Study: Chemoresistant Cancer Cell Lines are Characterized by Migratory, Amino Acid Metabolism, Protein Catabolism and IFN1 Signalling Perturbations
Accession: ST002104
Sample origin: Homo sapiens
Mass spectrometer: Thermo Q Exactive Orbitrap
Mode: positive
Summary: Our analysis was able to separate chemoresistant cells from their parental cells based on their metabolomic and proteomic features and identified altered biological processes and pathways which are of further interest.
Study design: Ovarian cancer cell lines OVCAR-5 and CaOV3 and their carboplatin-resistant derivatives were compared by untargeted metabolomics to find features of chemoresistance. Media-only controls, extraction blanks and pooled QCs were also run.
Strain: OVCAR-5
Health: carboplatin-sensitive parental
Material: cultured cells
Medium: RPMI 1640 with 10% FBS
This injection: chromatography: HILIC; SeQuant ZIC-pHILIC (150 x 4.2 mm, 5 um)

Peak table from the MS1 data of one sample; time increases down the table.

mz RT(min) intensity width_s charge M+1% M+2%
377.045 7.02 8.5e5 5 - - -
372.249 7.03 3.1e6 4 - - -
526.373 7.03 2.7e6 4 - - -
160.097 7.03 2.5e6 5 - - -
105.034 7.03 2.4e6 4 - - -
233.059 7.03 2.1e6 4 - - -
124.052 7.03 2.1e6 3 - - -
184.097 7.03 1.9e6 6 - - -
321.111 7.03 1.6e6 4 - - -
172.097 7.03 1.4e6 4 - - -
402.070 7.03 1.4e6 6 - - -
168.090 7.03 1.2e6 5 - - -
133.081 7.03 1.1e6 5 - - -
188.128 7.03 9.5e5 5 - - -
239.114 7.03 7.3e5 5 - - -
206.048 7.05 1.0e6 9 - - -
156.065 7.05 7.7e5 5 - - -
509.185 7.06 3.3e6 5 - - -
252.109 7.06 3.3e6 8 - - -
170.117 7.06 7.2e5 6 - - -
131.016 7.08 2.1e6 9 - - -
772.620 7.09 9.8e5 33 - - -
146.081 7.09 8.1e5 11 - - -
330.124 7.09 5.7e5 5 - - -
85.028 7.11 7.5e5 11 - - -
102.037 7.11 6.9e5 7 - - -
153.860 7.14 7.6e5 92 - - -
703.573 7.14 7.0e5 51 - - -
145.001 7.15 2.9e6 12 - - -
144.961 7.15 2.8e6 9 - - -
127.039 7.15 2.3e6 22 - - -
351.752 7.15 8.3e5 5 - - -
316.284 7.15 6.7e5 7 - - -
235.888 7.15 5.8e5 6 - - -
272.295 7.15 5.8e5 13 - - -
103.950 7.17 5.7e5 19 - - -
144.973 7.18 2.5e6 26 - - -
759.571 7.18 9.5e5 33 - - -
579.969 7.20 1.0e6 22 - - -
145.005 7.21 2.3e6 9 - - -
